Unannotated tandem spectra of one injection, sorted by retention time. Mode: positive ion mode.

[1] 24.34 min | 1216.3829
879.6537 999
1156.4535 833
1128.9923 820
1198.0093 819
1113.7108 715
876.7170 672
1165.7549 514
627.3102 487
782.1230 430
1199.1555 415
893.5394 396
870.8737 393
1106.4529 391
567.0412 356
637.3633 334
697.5635 332
881.6315 185
1109.5585 179

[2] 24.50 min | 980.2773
281.0510 999
355.0698 908
341.0176 881
221.0843 863
149.0447 828
299.0615 767
359.0286 743
225.0429 577
415.0368 457
285.0095 348
239.0952 284
147.0656 205
429.0880 195
344.9773 182
400.9836 173
207.0320 156
266.9989 150
326.9660 130

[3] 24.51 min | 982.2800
221.0843 999
149.0447 974
281.0510 923
341.0175 741
355.0703 664
299.0617 654
359.0282 584
225.0426 528
357.0680 346
239.0954 322
343.0157 316
285.0108 303
356.0698 288
342.0175 287
282.0511 282
361.0262 269
415.0363 265
360.0294 245

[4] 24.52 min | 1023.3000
987.5999 999
643.5393 684
962.9536 610
963.7184 487
984.7654 359
1006.4849 315
1004.8626 312
710.5015 293
909.7396 254
693.6866 202
965.8666 189
578.4878 183
996.5265 182
870.7613 153
636.5220 144
938.7769 126
345.4050 125
865.9286 118

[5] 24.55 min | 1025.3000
1007.9088 999
1008.8285 281
681.4553 237
586.6901 224
925.9294 222
943.7001 185
911.9072 183
881.0363 161
1006.7505 159
967.7629 159
821.9829 156
842.7566 133
768.7278 129
773.5129 122
653.1895 109
890.5806 105
965.6932 103
431.4270 100

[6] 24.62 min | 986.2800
431.1040 999
432.0439 897
507.0682 783
283.0181 770
433.0672 768
357.1078 650
506.0676 638
505.0534 591
281.0063 588
343.0109 562
282.0331 555
283.9476 493
430.0773 491
359.0094 408
285.0439 403
358.0063 359
852.7752 334
508.0582 328

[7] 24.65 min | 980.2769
281.0514 999
355.0702 909
341.0179 899
221.0845 835
299.0620 799
149.0449 780
359.0288 715
225.0431 537
415.0374 494
285.0096 296
239.0951 280
429.0888 254
147.0658 175
400.9855 165
344.9768 157
207.0328 151
266.9993 147
326.9655 143

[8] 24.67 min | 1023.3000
1005.1716 999
1005.9237 706
935.9915 398
965.7048 335
978.9391 246
963.1317 223
892.5791 219
821.7071 203
963.7736 195
909.8383 158
933.9147 157
883.8374 131
983.7079 131
947.0964 125
482.4215 122
837.6654 117
994.7672 114
979.9089 113

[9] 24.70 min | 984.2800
149.0446 999
221.0843 603
343.0170 569
281.0510 512
341.0171 450
355.0672 444
357.0662 401
342.0178 355
361.0297 348
299.0615 317
362.0215 315
283.0490 309
301.0602 305
222.0861 300
359.0308 295
282.0517 279
239.0967 239
775.5803 236

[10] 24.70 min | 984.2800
431.0136 999
505.1440 561
430.0394 512
966.8105 416
281.1203 415
506.1392 405
282.0998 395
433.0972 389
429.1246 331
355.0543 330
283.0029 286
432.1149 285
503.0738 266
965.7831 254
341.2028 240
504.1619 230
938.7363 196
732.4237 188

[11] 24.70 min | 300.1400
283.2383 999
282.3187 845
269.1597 454
239.9942 445
257.1894 359
254.2136 291
109.1193 226
208.1386 220
135.9789 196
239.1616 194
225.0831 169
265.0311 167
263.9481 152
200.1231 150
207.0144 139
208.9797 118
129.1498 103
178.0066 64

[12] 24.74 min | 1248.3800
1199.2631 999
1198.5599 246
977.3820 101
976.7504 54
903.2552 49
1199.9312 29
1197.3174 24
755.2037 23
681.1627 21
607.2339 19
355.0378 18
1185.2113 14
829.3611 12
533.2186 12
311.2091 11

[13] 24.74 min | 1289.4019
1221.5535 999
460.9441 870
1254.8688 855
919.9390 716
636.4056 694
445.3912 622
945.9918 546
911.0059 435
891.9609 306
1218.9636 304
1233.0275 228
873.5859 224
957.9620 81
1227.0227 78

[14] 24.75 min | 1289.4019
1270.9723 999
906.4525 976
1272.5356 975
913.8792 832
1237.7216 829
1232.0034 825
1238.8153 823
1152.7391 760
853.7051 758
1257.4335 752
963.7847 614
1171.9567 594
1117.1426 567
970.6411 551
430.3327 511
758.4816 489
695.6064 484
992.8813 454

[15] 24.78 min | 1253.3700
237.0796 999
238.0797 502
239.0775 281
240.0796 159
207.0708 149
276.9524 146
116.8361 141
535.9960 134
686.1622 134
491.8364 133
216.9352 132
910.1995 130
596.6486 123
717.4796 121
641.8688 119
271.2008 118
123.8647 113
629.5050 112

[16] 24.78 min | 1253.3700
1204.0021 999
982.1757 43
1202.2194 36
980.1613 25
981.2272 23
1234.8701 15
905.8520 14
908.2529 14
1190.1515 13
907.2321 12
1235.8318 12
684.2640 11
978.8931 11

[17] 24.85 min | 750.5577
732.4496 999
731.4912 473
690.5091 396
715.4818 381
626.5594 219
733.4972 197
689.5989 185
714.5589 181
672.4415 175
692.4846 93
434.4027 91
713.7130 80
582.1937 79
702.1876 72
709.4293 69
720.5009 69
659.6127 64
663.3401 64

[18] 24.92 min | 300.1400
283.0938 999
282.1896 884
239.9676 281
204.1342 175
239.1922 144
228.0188 144
134.0904 96
254.0931 94
264.3315 84
264.9619 75
222.1257 69
114.0033 69
255.1509 58
153.0074 54
187.1908 53
212.0814 41
138.0647 40
271.9577 37

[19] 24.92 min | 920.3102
221.0846 999
225.0431 718
149.0450 496
281.0514 411
239.0953 329
299.0619 300
207.0325 205
295.1034 178
147.0658 123
355.0707 112
167.0557 67
209.0117 58
369.1222 58
184.0732 42
637.4815 42
639.4990 37
285.0103 33
736.5732 33

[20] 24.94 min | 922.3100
221.0843 999
225.0428 771
184.0733 699
149.0448 564
239.0951 387
281.0511 362
299.0619 261
222.0846 236
223.0811 234
207.0317 213
295.1032 182
226.0434 163
227.0391 158
147.0655 153
282.0518 145
283.0478 117
167.0557 107
300.0623 99

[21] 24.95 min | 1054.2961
221.0844 999
355.0699 987
281.0513 872
149.0448 786
299.0617 639
341.0173 639
225.0428 605
359.0290 527
356.0703 501
285.0099 395
342.0175 290
415.0366 290
239.0948 286
282.0512 277
300.0622 265
266.9993 223
360.0292 220
222.0846 201

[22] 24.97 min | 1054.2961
355.0698 999
281.0512 891
221.0843 875
149.0448 662
341.0175 649
299.0616 647
359.0284 513
225.0429 505
285.0096 383
415.0368 383
239.0950 295
400.9843 213
266.9988 176
207.0322 153
344.9765 152
147.0657 151
326.9657 124
429.0883 124

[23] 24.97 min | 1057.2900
221.0842 999
149.0448 937
281.0510 842
355.0695 759
225.0428 657
356.0701 611
299.0617 594
341.0172 473
357.0674 425
359.0290 402
282.0516 373
300.0612 369
222.0848 349
342.0176 348
285.0096 344
239.0947 340
283.0482 257
416.0368 257

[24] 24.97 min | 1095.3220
1077.8446 999
1035.8469 818
1037.6610 798
996.6990 683
1039.7616 548
853.8697 546
684.3472 520
659.5865 479
979.8156 451
941.8427 430
958.4413 419
1050.6080 417
1076.8590 392
1078.5874 381
1075.8549 362
751.5504 348
1036.8607 279
1069.8857 260

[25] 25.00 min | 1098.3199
1038.6481 999
1062.2394 598
1035.6055 386
911.9171 377
1037.5846 342
859.4180 327
1079.8599 317
982.0805 315
1080.9391 256
617.3976 206
960.5165 180
1024.0076 178
387.2155 172
1082.9447 171
1061.6219 145
1060.1146 124
938.3755 115
699.5557 114

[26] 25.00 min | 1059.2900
149.0449 999
221.0845 721
357.0683 708
281.0515 581
355.0709 565
356.0701 532
283.0490 527
343.0153 524
225.0428 505
301.0595 485
299.0620 471
222.0846 442
282.0518 442
223.0813 412
358.0678 348
300.0630 342
361.0268 337
342.0175 326

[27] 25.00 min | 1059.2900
356.9982 999
356.0088 753
355.0292 624
358.0600 570
431.0380 486
281.0125 424
282.9904 422
506.0603 358
432.0284 343
359.0707 341
505.0623 332
282.0150 296
430.1796 296
504.1099 263
266.9933 248
342.9659 230
429.0793 189
268.9768 180

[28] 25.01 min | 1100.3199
1082.7878 999
1050.6781 678
1081.8759 652
1083.8496 578
943.5939 535
916.5144 463
645.6125 456
547.6727 451
1069.8853 446
969.7913 425
1053.7982 400
996.4534 375
1011.9613 356
1074.9073 354
352.3317 352
341.3681 315
744.5323 314
736.0421 293

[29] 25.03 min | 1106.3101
1088.1667 999
970.8631 390
761.4648 378
1046.4072 346
844.2455 302
1088.9794 297
674.6212 291
1060.8519 263
502.3279 242
1076.8580 239
981.2043 206
765.3671 199
891.6366 199
952.7112 197
1070.0956 193
1077.8169 190
944.6874 188
885.8091 180

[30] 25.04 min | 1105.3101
1086.7428 999
1075.7872 568
760.6101 535
1087.8898 505
1074.7556 405
1056.1993 329
759.4987 213
1045.8090 202
1069.6501 167
1093.1157 162
1027.8734 153
1041.7031 152
1057.0096 150
1047.3282 149
1071.7378 137
865.8859 137
680.5296 136
988.9731 133

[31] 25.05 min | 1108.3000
1075.9220 999
1090.1580 503
1074.9127 433
1047.8461 257
1002.9216 80
895.8463 74
1078.1609 72
1090.9624 72
963.8166 71
1050.5718 70
1064.2261 66
1033.9578 62
1073.7515 56
1049.7708 54
781.5534 51
1061.7017 50
982.7038 49
1076.8912 46

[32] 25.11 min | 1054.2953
355.0699 999
221.0842 827
281.0511 672
149.0448 592
299.0612 578
341.0175 573
225.0426 491
359.0281 448
285.0099 331
415.0370 315
239.0952 244
400.9838 172
344.9754 165
266.9988 161
147.0655 132
207.0326 118
429.0898 113
326.9661 75

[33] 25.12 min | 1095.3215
1079.7208 999
1078.7996 808
1060.3690 300
911.8943 234
1009.9517 234
864.6933 233
924.7174 205
739.9647 202
1061.7662 193
925.7508 185
676.5753 182
956.7899 175
1038.6987 172
1036.7271 166
647.6035 163
1053.3003 160
982.6054 146
1081.1360 141

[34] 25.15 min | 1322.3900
1273.1586 999
1272.4663 263
1051.1753 133
977.1603 35
829.0394 30
1259.1664 28
607.0852 28
1271.0157 27
310.9774 23
681.1799 16
755.0338 15
354.9678 13
385.1371 13
429.0954 13
532.9672 11
1273.9117 11

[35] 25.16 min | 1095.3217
1077.5953 999
1076.9325 830
1036.9122 411
1035.8601 404
1034.8025 347
1074.7347 324
1075.9962 317
1078.7686 309
785.6000 263
813.6365 243
1093.7887 227
1031.0063 208
814.4248 193
827.7078 190
1059.7991 181
934.1834 180
428.2730 178
981.5765 177

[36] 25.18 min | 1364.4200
1345.8947 999
1346.8290 922
1282.5471 439
1324.4380 422
1348.2006 362
991.7766 358
965.0690 287
1290.6615 285
983.9054 274
1146.0432 274
1262.3658 266
1095.8809 261
1318.3341 245
1228.9517 242
1304.1086 237
1081.7793 232
782.7546 224
967.9366 222

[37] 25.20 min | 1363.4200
1345.0269 999
713.4661 379
1345.8595 331
1303.7614 272
1327.3038 208
978.1375 189
1173.2820 164
1260.9998 159
1232.3932 159
983.6339 155
1301.0496 151
1209.1598 143
1328.9480 138
1278.3735 135
405.2652 131
1274.2723 131
1145.6639 121
1316.7356 115

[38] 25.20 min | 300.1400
282.1390 999
239.9263 329
265.3278 287
180.2173 273
259.0152 197
254.1020 185
283.1489 181
95.0952 147
258.1691 89
151.0913 89
135.1732 85
114.0160 82
171.1130 69
125.1190 52
170.0327 33
268.2199 29

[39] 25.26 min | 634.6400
616.5494 999
265.1998 453
264.2085 360
266.1875 243
615.6125 183
604.5487 140
283.2110 55
369.3479 38
282.2225 36
603.5717 34
368.3274 32
284.2061 32
617.1927 27
614.7174 24
370.3216 19
253.2612 14
252.2601 11

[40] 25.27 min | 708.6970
632.6131 999
691.5300 750
650.6155 712
690.5374 639
673.5850 309
409.2797 189
648.5789 174
411.3702 129
600.8783 123
435.2689 110
663.1870 108
603.5536 106
573.1056 99
664.3933 90
437.3304 83
575.2821 82
413.3652 81
672.7617 78

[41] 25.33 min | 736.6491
439.3521 999
463.3389 722
575.4524 633
437.3600 421
491.3622 317
519.4044 289
701.4832 280
719.5477 274
547.4598 256
465.3588 237
549.4522 233
603.4892 110
521.4332 90
493.4509 55
718.5601 52
263.1777 44
720.2819 16
245.2002 11

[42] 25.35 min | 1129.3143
221.0845 999
149.0449 890
355.0699 728
281.0513 723
225.0430 686
341.0181 686
299.0616 558
359.0287 545
285.0094 449
239.0951 341
356.0705 324
415.0374 246
342.0187 236
343.0160 221
360.0291 202
357.0680 201
282.0520 199
400.9836 199

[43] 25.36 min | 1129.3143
221.0845 999
355.0701 956
149.0448 853
341.0176 835
281.0513 834
225.0431 739
299.0617 696
359.0291 677
285.0100 469
356.0706 433
342.0180 363
415.0361 313
239.0952 304
360.0288 289
282.0516 258
207.0322 234
266.9993 224
222.0848 217

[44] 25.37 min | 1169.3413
1152.7540 999
1018.2064 543
1050.2100 247
1134.8848 235
1007.1036 234
705.5157 164
545.5167 160
1071.9456 148
1096.0468 128
908.5729 73
874.6819 70

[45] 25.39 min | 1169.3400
1151.7157 999
1001.5714 444
1132.6222 355
1138.6835 308
879.6936 235
1109.6658 220
800.5777 198
978.7834 176
1101.7484 172
1150.5439 159
1055.8918 118
1023.2894 113
1083.6808 111
1153.7325 93
1131.5073 79
1035.4126 68
762.7318 65
542.4406 53

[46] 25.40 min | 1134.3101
221.0846 999
149.0448 937
343.0141 639
225.0430 619
357.0679 584
355.0705 508
223.0803 498
222.0853 498
283.0487 487
361.0260 482
281.0507 471
299.0620 436
341.0178 429
301.0589 408
356.0706 401
282.0524 368
300.0620 325
358.0679 321

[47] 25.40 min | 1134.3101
430.9967 999
356.9746 901
431.9698 683
355.9792 616
433.0159 561
429.9881 546
358.9572 414
355.0132 405
357.9406 404
342.9155 393
429.0317 309
282.9270 280
281.0085 268
341.8911 244
506.0645 224
340.8633 197
505.0416 183
343.9953 180

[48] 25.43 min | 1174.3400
1155.9535 999
698.8089 750
939.9045 720
1131.1167 704
1147.7179 568
1040.1006 543
852.5587 510
981.6734 414
1114.8636 371
991.6001 361
1144.9319 311
1076.0427 262
1001.0256 199
1146.8160 157
586.1301 157
926.8127 110
1133.6881 103
823.7404 97

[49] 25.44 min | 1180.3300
1162.6046 999
1091.9993 883
1144.4939 652
1161.8834 471
1092.8834 299
1005.4552 283
1150.7633 224
1120.7283 207
1059.9438 189
1022.6243 173
928.7833 164
1021.1783 162
309.2654 159
1048.4344 155
924.3799 133
1121.8730 125
610.6058 120
1141.0299 116

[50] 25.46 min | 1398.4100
1349.2274 999
1127.2980 141
1347.9501 108
1126.5165 65
1125.6176 32
830.2141 22
1051.6702 21
756.3794 15
311.1435 15
1053.4607 14
682.2268 13
1350.0048 13
829.1775 12
1380.8641 11
905.2830 11

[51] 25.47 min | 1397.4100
1348.2172 999
1126.2738 117
1346.9188 111
1125.2086 41
1052.3774 28
903.0122 27
830.2146 24
1051.1821 15
681.2062 13
311.1399 12
341.0034 11
755.0515 10
1112.3376 10

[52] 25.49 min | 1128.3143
221.0843 999
355.0703 708
149.0450 677
281.0516 669
341.0178 605
225.0430 596
299.0622 572
359.0282 478
285.0093 341
282.0510 327
356.0703 280
342.0181 257
415.0381 243
239.0958 239
266.9997 219
207.0321 202
300.0628 184
222.0858 182

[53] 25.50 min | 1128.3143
355.0697 999
221.0844 930
281.0512 813
149.0449 760
341.0178 754
359.0288 657
299.0618 609
225.0430 590
285.0097 384
239.0952 332
415.0372 273
266.9991 234
400.9843 213
147.0655 211
429.0888 182
344.9766 145
207.0325 141
326.9649 121

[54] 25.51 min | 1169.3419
1138.7019 999
1041.0612 974
1154.0837 714
1152.7012 607
823.0150 521
1148.7400 499
1111.1260 493
984.0078 382
997.2087 375
1113.4546 357
1142.1556 164
773.2584 110
919.6861 61
1119.7230 50
1117.0553 46

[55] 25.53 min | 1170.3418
1151.8744 999
1152.7753 810
1111.6467 643
1012.1551 540
1109.3185 397
1048.3291 379
1141.3807 378
879.7843 341
894.0631 314
1124.5382 312
821.8840 269
1110.1010 264
1112.5378 249
1134.6924 241
958.8334 234
561.5853 221
502.2850 215
489.1005 194

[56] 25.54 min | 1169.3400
1151.7587 999
1150.9001 894
1109.0060 440
1123.0507 281
1109.7971 253
1093.9779 242
1065.2524 240
878.5813 225
1136.8763 223
1111.7292 184
1038.9902 164
963.7092 158
1123.9760 153
1112.7241 153
1080.7314 148
1152.6385 142
1110.8528 139
867.4153 134

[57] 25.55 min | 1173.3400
1154.7065 999
1155.7463 781
920.5671 398
989.6350 340
955.4731 325
921.8179 304
1031.4613 286
1028.0499 250
1030.3896 248
746.8508 246
888.3306 241
668.5443 217
848.8093 208
937.4731 178
745.4946 172
1113.6699 171
1071.8373 145
1112.1265 143

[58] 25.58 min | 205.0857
149.0551 999
164.0266 462
104.1332 162
105.1362 80
187.1269 50
188.1299 37
177.2216 34
159.0915 22
81.1029 21
122.9120 19
144.8779 14

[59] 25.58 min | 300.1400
282.1613 999
283.1699 654
121.1215 333
256.1063 251
223.1938 213
227.0923 145
190.1843 139
171.1090 103
263.9774 77
200.1221 74
187.1499 72
258.9432 54
232.2765 54
152.0193 49
173.2180 44
285.2470 40
186.0274 33
205.8828 21

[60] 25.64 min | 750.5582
453.3694 999
477.3831 595
575.4926 586
451.3674 389
561.4585 338
491.3801 321
479.3457 227
549.4926 179
733.6806 171
750.5673 165
465.3872 153
505.4834 136
547.4766 115
715.6490 108
603.5566 104
533.4586 92
589.6431 91
535.4927 91

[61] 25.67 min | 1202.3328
221.0844 999
281.0511 819
149.0448 787
225.0428 727
299.0616 691
341.0179 670
355.0704 575
359.0284 527
285.0094 449
342.0173 325
356.0699 307
239.0954 287
415.0361 259
282.0517 228
147.0652 207
360.0282 203
207.0330 189
266.9987 185

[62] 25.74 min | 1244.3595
1226.9045 999
1226.0677 813
1115.9513 203
1230.0117 202
1228.0237 151
1083.3617 127
1111.7644 116
1125.8970 48

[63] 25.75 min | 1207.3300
430.1171 999
431.0867 940
432.0872 904
355.0825 747
429.0012 696
357.0573 670
343.0256 660
281.0266 543
356.0728 518
282.0882 513
505.1489 508
341.0400 490
506.1367 470
282.9855 417
433.0539 363
358.0055 290
341.9608 280
503.1592 268

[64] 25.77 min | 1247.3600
1209.6508 999
1005.9757 960
1228.9507 733
1085.9326 670
963.1117 613
1151.1973 601
723.5843 524
1115.9185 470
1210.6116 459
1160.0718 454
955.5072 417
1162.0948 364
790.4830 344
875.3049 264
1211.6460 234
1062.0560 232
1198.6964 228
899.0842 206

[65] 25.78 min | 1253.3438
1236.9011 999
1194.1495 731
1208.9346 662
1235.8978 657
1210.9937 516
983.7209 453
1135.3237 447
921.0261 435
1098.0042 400
1195.4073 380
914.6931 328
1134.1995 315
1140.0813 306
894.0632 295
1176.3094 284
967.6691 274
1181.1395 273
879.7779 226

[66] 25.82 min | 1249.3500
1231.2703 999
1200.3612 615
1224.6449 577
1231.8776 435
1175.4001 413
1215.4597 399
1019.1434 377
1189.4412 358
993.5269 350
1211.6394 311
1239.5935 309
1207.4104 301
1202.6494 272
1212.7089 245
887.8294 225
1118.5629 220
1150.0405 218
1218.7284 210

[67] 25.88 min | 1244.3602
1226.9083 999
1227.9017 424
521.3182 163
1209.3511 147
697.4347 147
1215.7610 135
1018.7208 132
832.5505 117
1187.0063 104
544.4573 96
1025.6489 91
898.9749 89
1184.9646 88
1112.6364 72
1199.6522 60
858.7739 57
1208.2191 56
810.0528 48

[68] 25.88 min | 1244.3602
1225.9692 999
1226.8967 762
1238.3947 180
1081.9305 116
1198.9644 106
1208.6406 99
813.6221 79
1201.2177 76
1141.8079 74
945.8090 74
1112.7179 70
536.3561 69
1153.2827 66
1114.2852 63
1058.0096 52
1184.1394 52
1115.7323 46
926.1368 41

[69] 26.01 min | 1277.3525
221.0846 999
281.0515 814
149.0450 765
225.0431 726
299.0620 642
355.0704 636
341.0182 571
285.0092 446
359.0288 397
239.0943 268
342.0178 246
360.0301 218
415.0388 215
266.9995 213
356.0717 211
282.0525 197
400.9851 191
344.9765 179

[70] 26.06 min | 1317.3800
1298.9694 999
1307.9767 812
1287.3594 601
1183.7111 507
1216.3916 497
712.5322 482
994.8719 395
1257.6608 360
1299.8995 334
1199.8912 274
1267.7933 272
995.9323 225
645.1849 218
1199.1309 206
1271.8314 203
529.7159 140
1077.9280 101
1210.9562 100

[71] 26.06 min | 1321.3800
1267.1144 999
1302.7189 978
1262.1888 508
1008.7579 391
1303.6932 370
1290.6897 307
991.7496 276
1205.2882 266
1280.0319 264
1006.2504 259
1236.4246 249
445.3116 186
1285.8027 173
1291.6136 171
1261.0209 166
1230.7510 111
897.1839 87
1160.0068 74

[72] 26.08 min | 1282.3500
342.0165 999
221.0814 921
283.0504 798
478.9695 736
198.9534 715
164.9055 664
539.4401 646
207.0079 640
424.4638 628
435.7352 627
284.7034 623
1056.6627 608
101.9032 602
512.8934 578
389.3684 553
630.8753 549

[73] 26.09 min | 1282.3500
430.9980 999
356.0735 746
357.0672 660
429.0990 601
355.0730 586
358.1177 586
281.0625 584
340.9903 558
282.0478 511
504.8596 499
283.0654 496
507.0977 369
343.0003 357
431.9849 350
267.9601 345
284.0746 342
341.9913 337
1264.7511 327

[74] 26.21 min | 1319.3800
1300.7299 999
1259.4017 526
1289.1624 360
1268.6720 317
1231.0959 315
942.6683 288
1261.5514 280
1283.7389 237
1301.5558 235
1061.0892 234
1258.1411 216
277.2629 216
1186.9625 204
1149.2035 195
838.5571 182
1155.7820 172
1269.8020 170
1306.4249 168

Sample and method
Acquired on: LTQ Velos ETD
Study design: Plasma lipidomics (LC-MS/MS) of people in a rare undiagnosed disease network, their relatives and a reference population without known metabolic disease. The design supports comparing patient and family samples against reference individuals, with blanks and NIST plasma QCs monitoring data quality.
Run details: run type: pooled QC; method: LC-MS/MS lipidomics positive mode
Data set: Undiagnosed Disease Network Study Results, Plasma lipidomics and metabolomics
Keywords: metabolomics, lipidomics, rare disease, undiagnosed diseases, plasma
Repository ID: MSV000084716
